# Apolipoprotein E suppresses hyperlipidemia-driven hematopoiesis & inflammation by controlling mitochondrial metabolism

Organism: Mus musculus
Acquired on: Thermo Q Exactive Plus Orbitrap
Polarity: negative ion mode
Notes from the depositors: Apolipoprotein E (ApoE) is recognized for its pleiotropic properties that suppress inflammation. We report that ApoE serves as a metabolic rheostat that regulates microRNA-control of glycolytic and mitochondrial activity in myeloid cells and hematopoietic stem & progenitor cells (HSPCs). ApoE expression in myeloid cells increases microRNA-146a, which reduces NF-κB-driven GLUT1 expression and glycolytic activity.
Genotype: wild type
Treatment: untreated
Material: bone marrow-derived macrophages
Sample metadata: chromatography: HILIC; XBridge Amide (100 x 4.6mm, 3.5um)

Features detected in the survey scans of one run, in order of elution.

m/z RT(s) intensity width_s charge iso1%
163.9181 281 1.3e5 39 - -
126.0199 281 9.9e4 10 - -
144.0306 281 8.7e4 33 - -
167.8779 281 8.6e4 39 - -
61.0202 281 6.5e4 19 - -
328.0713 281 5.9e4 28 - -
149.9450 281 5.2e4 24 - -
221.8748 283 3.1e5 10 - -
165.0196 283 1.7e5 60 - -
112.9226 283 1.3e5 36 - -
135.9210 283 1.1e5 14 - -
354.0530 283 1.1e5 19 - -
62.0897 283 5.9e4 10 - -
143.9917 285 1.1e6 51 - -
159.9657 285 6.0e5 53 - -
156.9126 285 4.1e5 170 - -
62.0011 285 2.2e5 9 - -
223.8728 285 1.5e5 14 - -
134.8894 285 1.3e5 5 - -
155.0353 285 9.3e4 19 - -
210.0291 285 8.9e4 12 - -
196.9110 285 6.4e4 14 - -
119.0254 285 5.7e4 12 - -
146.9086 285 5.4e4 39 - -
156.0670 285 5.2e4 53 - -
268.7793 285 5.1e4 34 - -
82.0414 285 4.1e4 19 - -
91.0304 287 3.4e5 133 - -
306.0236 287 3.3e5 51 - -
135.0202 287 1.7e5 46 - -
171.8857 287 1.0e5 48 - -
95.0252 287 8.0e4 82 - -
109.0409 287 6.9e4 131 - -
96.0093 287 6.7e4 132 - -
305.1722 287 5.7e4 36 - -
269.2127 287 4.8e4 10 - -
217.8786 288 4.9e5 14 - -
219.8754 288 1.4e5 12 - -
136.8989 288 1.1e5 22 - -
157.9765 288 7.5e4 33 - -
227.7939 288 6.6e4 34 - -
134.8524 288 4.8e4 12 - -
138.8903 290 1.7e5 19 - -
194.8559 290 9.3e4 12 - -
153.8688 290 9.2e4 17 - -
132.9004 292 9.0e5 26 - -
226.0109 292 3.5e5 19 - -
134.9003 292 1.3e5 22 - -
200.0236 292 1.2e5 21 - -
134.8994 292 1.1e5 21 - -
196.8536 292 9.8e4 10 - -
141.0226 292 7.3e4 17 - -
134.9020 292 5.4e4 10 - -
200.0932 292 5.4e4 28 - -
340.0714 292 5.2e4 36 - -
134.9374 292 5.0e4 21 - -
134.8366 292 4.8e4 24 - -
123.0454 292 4.2e4 17 - -
304.0267 294 8.1e5 58 1 9
167.8371 294 2.9e5 22 - -
169.8343 294 2.7e5 26 - -
268.0497 294 2.0e5 53 - -
216.8807 294 2.0e5 12 - -
218.8767 294 1.2e5 14 - -
354.0870 294 1.2e5 41 - -
190.8596 294 1.2e5 12 - -
192.8566 294 7.2e4 14 - -
137.9182 294 7.2e4 28 - -
155.8660 294 6.9e4 12 - -
60.0199 294 6.9e4 16 - -
278.0008 294 5.5e4 24 - -
153.0924 294 5.2e4 58 - -
304.0791 295 3.2e5 38 - -
135.9211 295 2.3e5 22 - -
171.8319 295 1.5e5 24 - -
287.2231 295 4.9e4 31 - -
208.0327 295 4.9e4 21 - -
299.1504 295 4.6e4 9 - -
209.0949 295 4.2e4 19 - -
132.0569 295 4.1e4 19 - -
136.8634 297 2.2e5 36 - -
135.0580 297 6.3e4 21 - -
209.1186 297 5.9e4 39 - -
176.8436 297 4.8e4 26 - -
193.0508 299 1.9e5 48 - -
121.9442 299 1.8e5 31 - -
127.1131 299 9.5e4 43 - -
174.0856 299 6.9e4 43 - -
170.8337 299 4.5e4 14 - -
171.1105 302 5.6e4 16 - -
113.0246 302 4.7e4 48 - -
225.1500 302 4.7e4 38 - -
132.8681 304 8.1e5 34 - -
133.9920 304 1.1e5 28 - -
191.1081 304 8.1e4 135 - -
159.9395 304 7.2e4 79 - -
125.0358 304 6.4e4 97 - -
167.0384 304 4.1e4 22 - -
71.0140 306 6.4e5 26 - -
119.9472 306 4.0e5 31 - -
